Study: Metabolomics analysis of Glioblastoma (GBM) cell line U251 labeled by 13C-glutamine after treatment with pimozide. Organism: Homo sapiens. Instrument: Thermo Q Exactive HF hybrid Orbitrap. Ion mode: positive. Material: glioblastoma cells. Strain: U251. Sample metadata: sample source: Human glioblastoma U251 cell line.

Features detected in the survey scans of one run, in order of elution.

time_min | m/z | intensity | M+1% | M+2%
4.61 | 156.065 | 1.9e5 | - | -
4.61 | 278.159 | 4.7e5 | - | -
4.61 | 334.185 | 2.8e5 | - | -
4.62 | 746.559 | 6.8e5 | 48 | -
4.62 | 414.233 | 6.5e5 | - | -
4.62 | 426.233 | 5.1e5 | 28 | -
4.62 | 336.201 | 4.9e5 | - | -
4.62 | 754.532 | 4.4e5 | 45 | -
4.62 | 744.543 | 2.8e5 | - | -
4.62 | 428.248 | 2.6e5 | - | -
4.62 | 702.502 | 2.5e5 | - | -
4.62 | 729.522 | 2.2e5 | - | -
4.62 | 692.556 | 1.8e5 | 46 | -
4.62 | 470.258 | 1.8e5 | - | -
4.62 | 690.541 | 1.7e5 | 41 | -
4.62 | 528.301 | 1.7e5 | - | -
4.62 | 314.268 | 1.6e5 | - | -
4.62 | 378.211 | 1.5e5 | - | -
4.62 | 398.238 | 3.4e5 | - | -
4.63 | 266.159 | 1.5e5 | - | -
4.63 | 158.117 | 1.5e5 | - | -
4.63 | 135.003 | 1.9e5 | - | -
4.63 | 718.534 | 2.3e5 | 54 | -
4.64 | 488.269 | 8.3e5 | - | -
4.65 | 720.542 | 1.6e5 | - | -
4.65 | 664.525 | 1.3e5 | 37 | -
4.65 | 227.127 | 2.1e5 | - | -
4.65 | 489.273 | 2.1e5 | - | -
4.65 | 708.541 | 2.2e5 | - | -
4.65 | 509.198 | 1.9e5 | - | -
4.66 | 514.285 | 1.5e5 | - | -
4.66 | 128.070 | 1.6e5 | - | -
4.67 | 440.247 | 1.7e5 | - | -
4.67 | 678.503 | 5.6e5 | 43 | -
4.67 | 500.270 | 5.4e5 | 27 | -
4.67 | 290.159 | 3.5e5 | - | -
4.67 | 493.228 | 3.1e5 | - | -
4.67 | 505.228 | 2.0e5 | - | -
4.67 | 361.125 | 1.8e5 | - | -
4.67 | 181.122 | 1.7e5 | - | -
4.67 | 364.196 | 2.1e5 | - | -
4.67 | 357.151 | 1.9e5 | - | -
4.67 | 146.081 | 1.5e5 | - | -
4.68 | 345.151 | 2.8e5 | - | -
4.68 | 271.115 | 2.5e5 | - | -
4.68 | 210.110 | 1.5e5 | - | -
4.68 | 285.131 | 1.7e5 | - | -
4.68 | 403.193 | 1.6e5 | - | -
4.69 | 283.115 | 1.5e5 | - | -
4.69 | 156.102 | 1.5e5 | - | -
4.70 | 551.269 | 1.4e5 | - | -
4.71 | 625.301 | 2.0e5 | 29 | -
4.71 | 581.277 | 1.3e5 | - | -
4.71 | 576.322 | 2.7e5 | 27 | -
4.72 | 190.107 | 3.5e5 | - | -
4.72 | 264.144 | 1.8e5 | - | -
4.72 | 144.102 | 1.7e5 | - | -
4.72 | 125.071 | 7.4e5 | - | -
4.72 | 567.261 | 4.5e5 | 24 | -
4.72 | 676.450 | 3.6e5 | 39 | -
4.72 | 579.261 | 2.4e5 | 25 | -
4.72 | 583.235 | 1.6e5 | - | -
4.72 | 169.086 | 5.0e5 | - | -
4.72 | 520.295 | 1.8e5 | - | -
4.72 | 382.206 | 1.4e5 | - | -
4.72 | 574.305 | 9.7e5 | - | -
4.72 | 588.322 | 1.9e5 | 35 | -
4.72 | 492.322 | 1.8e5 | - | -
4.72 | 752.424 | 1.4e5 | - | -
4.73 | 238.107 | 8.5e5 | 13 | -
4.73 | 650.437 | 5.0e5 | 44 | -
4.73 | 620.346 | 3.8e5 | 31 | -
4.73 | 632.347 | 3.3e5 | 35 | -
4.73 | 699.335 | 2.0e5 | 36 | -
4.73 | 90.055 | 1.4e5 | - | -
4.73 | 750.409 | 1.4e5 | - | -
4.73 | 132.065 | 3.2e5 | - | -
4.73 | 692.364 | 1.8e5 | 37 | -
4.73 | 586.302 | 1.6e5 | - | -
4.73 | 764.423 | 1.4e5 | - | -
4.73 | 197.117 | 1.5e5 | - | -
4.73 | 694.382 | 7.4e5 | 34 | 11
4.73 | 575.282 | 5.3e5 | 28 | -
4.73 | 706.383 | 5.1e5 | 35 | -
4.73 | 650.357 | 4.9e5 | 30 | 26
4.73 | 183.101 | 4.3e5 | - | -
4.73 | 139.075 | 3.1e5 | - | -
4.73 | 641.296 | 2.5e5 | - | -
4.73 | 155.106 | 2.4e5 | - | -
4.73 | 222.079 | 2.4e5 | - | -
4.73 | 125.059 | 2.3e5 | - | -
4.73 | 444.243 | 2.1e5 | 40 | -
4.73 | 250.128 | 1.9e5 | - | -
4.73 | 179.106 | 1.9e5 | - | -
4.73 | 708.401 | 1.9e5 | - | -
4.73 | 590.295 | 1.8e5 | - | -
4.73 | 460.238 | 1.6e5 | 46 | -
4.73 | 704.364 | 1.5e5 | 41 | -
4.73 | 213.112 | 1.3e5 | - | -
4.73 | 762.407 | 1.3e5 | - | -
4.74 | 123.080 | 1.2e6 | - | -
4.74 | 710.377 | 1.1e6 | 29 | 9
4.74 | 97.065 | 1.1e6 | 7 | -
4.74 | 648.342 | 1.0e6 | 32 | -
4.74 | 768.419 | 6.4e5 | 34 | 12
4.74 | 722.377 | 6.2e5 | 30 | -
4.74 | 99.044 | 5.7e5 | - | -
4.74 | 111.080 | 5.2e5 | - | -
4.74 | 115.075 | 5.1e5 | - | -
4.74 | 113.059 | 4.1e5 | - | -
4.74 | 101.059 | 4.1e5 | - | -
4.74 | 592.314 | 4.1e5 | 31 | -
4.74 | 724.393 | 3.7e5 | 33 | -
4.74 | 780.418 | 3.6e5 | 37 | -
4.74 | 95.085 | 3.4e5 | - | -
4.74 | 131.070 | 3.2e5 | - | -
4.74 | 141.091 | 3.1e5 | - | -
4.74 | 518.280 | 2.9e5 | 30 | -
4.74 | 109.065 | 2.7e5 | - | -
4.74 | 842.455 | 2.6e5 | - | -
4.74 | 594.332 | 2.6e5 | 25 | 36
4.74 | 171.101 | 2.5e5 | - | -
4.74 | 137.096 | 2.4e5 | - | -
4.74 | 662.358 | 2.3e5 | 39 | -
4.74 | 109.101 | 2.3e5 | - | -
4.74 | 622.404 | 2.2e5 | - | -
4.74 | 157.086 | 2.1e5 | - | -
4.74 | 165.091 | 2.1e5 | - | -
4.74 | 826.463 | 2.1e5 | - | -
4.74 | 782.435 | 2.0e5 | - | -
4.74 | 400.217 | 2.0e5 | - | -
4.74 | 121.101 | 2.0e5 | - | -
4.74 | 766.402 | 2.0e5 | - | -
4.74 | 668.369 | 2.0e5 | - | -
4.74 | 600.367 | 1.9e5 | - | -
4.74 | 534.275 | 1.8e5 | - | -
4.74 | 736.393 | 1.8e5 | - | -
4.74 | 530.279 | 1.8e5 | 35 | -
4.74 | 748.521 | 1.8e5 | 45 | -
4.74 | 660.337 | 1.7e5 | - | -
4.74 | 715.330 | 1.7e5 | - | -
4.74 | 798.429 | 1.6e5 | - | -
4.74 | 824.446 | 1.6e5 | - | -
4.74 | 243.134 | 1.6e5 | - | -
4.74 | 854.454 | 1.5e5 | 44 | -
4.74 | 456.243 | 1.5e5 | 41 | -
4.74 | 778.399 | 1.5e5 | - | -
4.74 | 127.075 | 1.4e5 | - | -
4.74 | 516.263 | 1.4e5 | - | -
4.74 | 838.461 | 1.4e5 | - | -
4.74 | 532.297 | 1.4e5 | - | -
4.74 | 442.227 | 1.3e5 | - | -
4.74 | 773.371 | 1.3e5 | - | -
4.74 | 271.153 | 1.3e5 | - | -
4.74 | 234.133 | 1.3e5 | - | -
4.74 | 215.127 | 1.3e5 | - | -
4.74 | 167.106 | 1.3e5 | - | -
4.74 | 438.233 | 1.3e5 | - | -
4.74 | 750.537 | 2.8e5 | 40 | -
4.74 | 768.544 | 2.7e5 | 48 | -
4.74 | 724.524 | 2.4e5 | 44 | -
4.74 | 796.412 | 2.0e5 | 37 | -
4.74 | 666.351 | 1.7e5 | - | -
4.74 | 752.552 | 1.6e5 | 42 | -
4.74 | 404.210 | 1.5e5 | - | -
4.74 | 462.254 | 1.4e5 | 47 | 37
4.74 | 260.167 | 1.3e5 | - | -
4.74 | 784.412 | 3.3e5 | 35 | -
4.74 | 572.333 | 4.2e5 | 29 | -
4.74 | 766.533 | 3.6e5 | 54 | -
4.74 | 474.253 | 2.0e5 | 36 | -
4.75 | 550.351 | 3.9e5 | 30 | -
4.75 | 744.550 | 2.4e5 | 38 | 25
4.75 | 858.449 | 1.5e5 | - | -
4.75 | 524.336 | 3.9e5 | 27 | -
4.75 | 705.581 | 2.1e5 | 26 | -
4.75 | 522.322 | 1.7e5 | 33 | -
4.75 | 478.249 | 1.6e5 | - | -
4.76 | 701.556 | 1.0e6 | 44 | -
4.76 | 666.430 | 1.5e5 | 36 | -
4.76 | 277.117 | 3.1e5 | 20 | -
4.76 | 675.539 | 5.9e5 | 40 | -
4.76 | 536.407 | 1.3e5 | - | -
4.77 | 436.354 | 3.3e5 | 26 | -
4.77 | 434.338 | 3.1e5 | 29 | -
4.77 | 590.206 | 7.4e5 | 32 | 7
4.77 | 508.375 | 4.0e5 | 31 | -
4.77 | 573.179 | 1.7e5 | 35 | -
4.79 | 98.984 | 2.8e5 | - | -
4.79 | 211.109 | 2.3e5 | - | -
4.80 | 432.280 | 1.7e5 | - | -
4.80 | 262.237 | 1.4e5 | - | -
4.80 | 344.057 | 1.4e5 | - | -
4.80 | 157.974 | 1.4e5 | - | -
4.80 | 90.055 | 3.7e5 | - | -
4.80 | 98.024 | 1.8e5 | - | -
4.80 | 431.188 | 1.8e5 | - | -
4.80 | 483.146 | 1.4e5 | - | -
4.80 | 162.076 | 1.4e5 | - | -
4.80 | 506.359 | 1.6e5 | - | -
4.81 | 493.147 | 4.2e5 | - | -
4.81 | 495.147 | 1.4e5 | - | -
4.81 | 315.063 | 1.8e5 | - | -
4.81 | 274.164 | 1.5e5 | - | -
4.81 | 174.112 | 1.8e5 | - | -
4.81 | 492.140 | 1.6e5 | - | -
4.81 | 480.344 | 3.8e5 | 30 | -
4.81 | 296.258 | 3.3e5 | - | -
4.81 | 483.191 | 3.1e5 | - | -
4.81 | 278.172 | 2.4e5 | - | -
4.81 | 344.226 | 2.3e5 | - | -
4.81 | 493.226 | 1.7e5 | - | -
4.81 | 219.194 | 1.3e5 | - | -
4.82 | 419.189 | 2.4e5 | - | -
4.82 | 552.401 | 2.1e5 | - | -
4.82 | 300.201 | 1.9e5 | - | -
4.82 | 433.203 | 1.7e5 | - | -
4.82 | 61.048 | 1.5e5 | - | -
4.82 | 550.386 | 3.5e5 | - | -
4.82 | 139.050 | 3.0e5 | - | -
4.82 | 121.039 | 2.5e5 | - | -
4.82 | 388.253 | 2.5e5 | - | -
4.82 | 279.159 | 2.0e5 | - | -
4.82 | 320.206 | 1.4e5 | - | -
4.82 | 69.045 | 4.8e5 | - | -
4.82 | 199.001 | 2.0e5 | - | -
4.82 | 572.369 | 1.8e5 | - | -
4.82 | 239.148 | 1.7e5 | - | -
4.82 | 476.307 | 1.4e5 | - | -
4.83 | 250.093 | 5.6e5 | 10 | -
4.83 | 538.385 | 1.6e5 | - | -
4.85 | 546.354 | 2.9e5 | 29 | -
4.85 | 544.339 | 2.5e5 | 33 | -
4.85 | 558.316 | 4.9e5 | 30 | -
4.85 | 510.391 | 4.1e5 | 30 | -
4.86 | 510.354 | 2.4e5 | 29 | -
4.86 | 508.376 | 3.2e5 | 34 | -
4.86 | 556.300 | 2.5e5 | 31 | -
4.86 | 520.338 | 1.6e5 | 34 | -
4.86 | 554.284 | 2.8e5 | 32 | -
4.86 | 364.259 | 1.5e5 | 28 | -
4.87 | 530.287 | 7.0e5 | 28 | 9
4.87 | 300.289 | 8.5e5 | 21 | -
4.87 | 494.325 | 3.1e5 | - | -
4.87 | 282.119 | 2.0e5 | - | -
4.87 | 483.363 | 1.4e5 | - | -
4.88 | 482.360 | 4.9e5 | - | -
4.89 | 302.305 | 1.8e5 | - | -
4.89 | 298.273 | 3.2e5 | 20 | -
4.89 | 348.200 | 1.5e5 | - | -
4.91 | 468.310 | 1.5e5 | - | -
4.91 | 144.065 | 1.7e5 | - | -
4.92 | 158.081 | 1.7e5 | - | -
4.93 | 129.066 | 2.1e5 | - | -
4.93 | 147.076 | 2.9e5 | - | -
4.93 | 511.301 | 1.8e5 | 46 | -
4.93 | 169.058 | 1.6e5 | - | -
4.94 | 232.154 | 5.2e5 | 13 | -
4.94 | 227.063 | 2.0e5 | - | -
4.95 | 263.084 | 2.8e5 | 16 | -
4.95 | 205.081 | 2.4e5 | - | -
4.97 | 200.091 | 3.5e5 | 11 | -
4.97 | 240.084 | 1.4e5 | - | -
4.98 | 466.328 | 1.7e5 | 24 | -
4.99 | 126.066 | 1.9e5 | - | -
5.00 | 477.379 | 6.5e5 | 31 | -
5.01 | 438.298 | 1.6e5 | 26 | -
5.02 | 218.138 | 6.6e5 | 12 | -
5.02 | 137.046 | 3.1e5 | - | -
5.03 | 152.107 | 2.5e5 | - | -
5.04 | 482.324 | 3.9e5 | - | -
5.05 | 84.044 | 3.1e5 | - | -
5.05 | 502.292 | 2.6e5 | 27 | -
5.05 | 480.309 | 3.1e5 | 30 | -
5.05 | 477.231 | 1.3e5 | - | -
5.06 | 254.102 | 2.2e5 | - | -
5.08 | 463.364 | 1.3e5 | 31 | -
5.09 | 240.102 | 1.3e5 | - | -
5.12 | 221.092 | 2.4e5 | - | -
5.12 | 185.164 | 1.9e5 | - | -
5.13 | 306.190 | 1.9e5 | - | -
5.13 | 107.967 | 1.7e5 | - | -
5.13 | 292.175 | 2.9e5 | - | -
5.13 | 162.076 | 2.0e5 | - | -
5.13 | 338.217 | 1.7e5 | 20 | -
5.13 | 350.216 | 1.4e5 | 24 | -
5.13 | 102.127 | 1.2e6 | - | -
5.13 | 131.070 | 1.4e5 | - | -
5.15 | 166.072 | 3.3e5 | - | -
5.16 | 304.175 | 1.7e5 | - | -
5.16 | 493.374 | 1.5e5 | 31 | -
5.18 | 133.060 | 1.2e6 | 5 | -
5.18 | 115.050 | 4.3e5 | - | -
5.18 | 280.175 | 1.8e5 | - | -
5.18 | 155.042 | 1.0e6 | 5 | -
5.18 | 90.055 | 1.8e5 | - | -
5.18 | 277.100 | 2.8e5 | 19 | -
5.18 | 316.284 | 1.8e5 | 24 | -
5.19 | 126.066 | 8.1e5 | 5 | -
5.20 | 350.120 | 1.5e5 | - | -
5.20 | 132.077 | 1.3e5 | - | -
5.20 | 96.044 | 1.3e5 | - | -
5.21 | 349.116 | 9.5e5 | - | -
5.21 | 132.987 | 2.3e5 | - | -
5.21 | 155.085 | 2.2e5 | - | -
5.21 | 269.136 | 2.1e5 | - | -
5.22 | 197.078 | 1.4e5 | - | -
5.23 | 495.390 | 4.4e5 | 34 | -
5.25 | 197.000 | 7.1e5 | - | -
5.26 | 173.984 | 6.6e5 | - | -
5.27 | 138.091 | 6.3e5 | - | -
5.27 | 122.096 | 1.0e6 | 10 | -
5.28 | 206.128 | 1.6e5 | - | -
5.31 | 326.279 | 9.5e5 | 20 | -
5.31 | 241.203 | 2.6e5 | - | -
5.34 | 526.315 | 2.0e5 | 28 | -
5.35 | 524.299 | 2.3e5 | - | -
5.35 | 271.093 | 1.7e5 | - | -
5.38 | 189.073 | 3.6e5 | - | -
5.39 | 207.112 | 9.3e5 | 12 | -
5.39 | 144.982 | 4.5e5 | - | -
5.40 | 186.076 | 2.4e5 | - | -
5.40 | 168.065 | 1.6e5 | - | -
5.41 | 263.095 | 3.0e5 | 14 | -
5.42 | 146.117 | 2.1e5 | - | -
5.42 | 124.087 | 7.4e5 | 7 | -
5.43 | 199.180 | 1.4e5 | - | -
5.44 | 267.107 | 2.6e5 | - | -
5.44 | 298.114 | 1.9e5 | - | -
5.44 | 262.164 | 2.9e5 | - | -
5.44 | 192.086 | 1.9e5 | - | -
5.45 | 166.072 | 9.9e5 | 6 | -
5.46 | 220.081 | 1.3e5 | - | -
5.47 | 272.198 | 2.3e5 | 36 | -
5.48 | 173.128 | 6.4e5 | 6 | -
5.49 | 267.144 | 1.4e5 | - | -
5.50 | 247.166 | 2.0e5 | - | -
5.50 | 312.264 | 2.5e5 | - | -
5.52 | 88.112 | 6.1e5 | - | -
5.54 | 160.133 | 3.1e5 | - | -
5.54 | 273.708 | 1.8e5 | - | -
5.55 | 273.206 | 4.9e5 | - | -
5.56 | 137.059 | 3.5e5 | - | -
5.56 | 332.561 | 4.6e5 | - | -
5.59 | 246.122 | 1.4e5 | - | -
5.59 | 100.112 | 3.0e5 | - | -
5.62 | 664.115 | 3.9e5 | 25 | -
5.62 | 144.080 | 5.1e5 | 11 | -
5.62 | 161.107 | 1.4e5 | - | -
5.64 | 211.094 | 1.9e5 | - | -
5.65 | 133.075 | 2.3e5 | - | -
5.65 | 146.980 | 2.1e5 | - | -
5.67 | 191.084 | 2.2e5 | - | -
5.70 | 316.113 | 8.1e5 | 17 | -
5.70 | 259.103 | 1.8e5 | - | -
5.71 | 269.135 | 3.1e5 | - | -
5.71 | 327.140 | 2.3e5 | - | -
5.71 | 271.115 | 8.1e5 | - | -
5.71 | 345.151 | 5.8e5 | - | -
5.71 | 285.130 | 4.6e5 | - | -
5.71 | 283.114 | 3.6e5 | - | -
5.71 | 341.156 | 2.9e5 | - | -
5.71 | 385.183 | 2.8e5 | - | -
5.71 | 311.146 | 2.6e5 | - | -
5.71 | 343.172 | 2.2e5 | 19 | -
5.71 | 299.088 | 1.7e5 | - | -
5.71 | 369.187 | 1.5e5 | - | -
5.71 | 209.078 | 1.4e5 | - | -
5.71 | 301.104 | 1.3e5 | - | -
5.71 | 173.078 | 1.3e5 | - | -
5.72 | 197.078 | 2.3e5 | - | -
5.72 | 259.190 | 1.5e5 | 40 | -
5.72 | 291.069 | 9.2e5 | 12 | -
5.72 | 137.045 | 8.0e5 | 6 | -
5.72 | 307.043 | 3.3e5 | - | -
5.72 | 269.088 | 3.2e5 | 12 | -
5.72 | 403.194 | 2.7e5 | - | -
5.72 | 459.221 | 1.5e5 | - | -
5.72 | 325.161 | 1.4e5 | - | -
5.72 | 345.129 | 1.7e5 | - | -
5.72 | 415.193 | 1.6e5 | - | -
5.73 | 122.081 | 5.7e5 | - | -
5.73 | 248.149 | 4.8e5 | 14 | -
5.73 | 199.180 | 3.2e5 | 12 | -
5.73 | 267.120 | 2.8e5 | - | -
5.73 | 359.167 | 2.3e5 | - | -
5.73 | 148.060 | 1.6e5 | - | -
5.73 | 253.104 | 1.5e5 | - | -
5.73 | 287.146 | 1.3e5 | - | -
5.74 | 297.130 | 1.9e5 | - | -
5.74 | 399.198 | 1.3e5 | - | -
5.74 | 120.102 | 1.3e5 | - | -
5.75 | 210.110 | 1.8e5 | - | -
5.75 | 190.071 | 2.7e5 | - | -
5.75 | 172.144 | 1.9e5 | - | -
5.75 | 287.089 | 2.8e5 | - | -
5.76 | 158.117 | 1.1e6 | 9 | -
5.76 | 357.151 | 2.6e5 | - | -
5.76 | 313.162 | 2.1e5 | - | -
5.76 | 443.224 | 1.4e5 | - | -
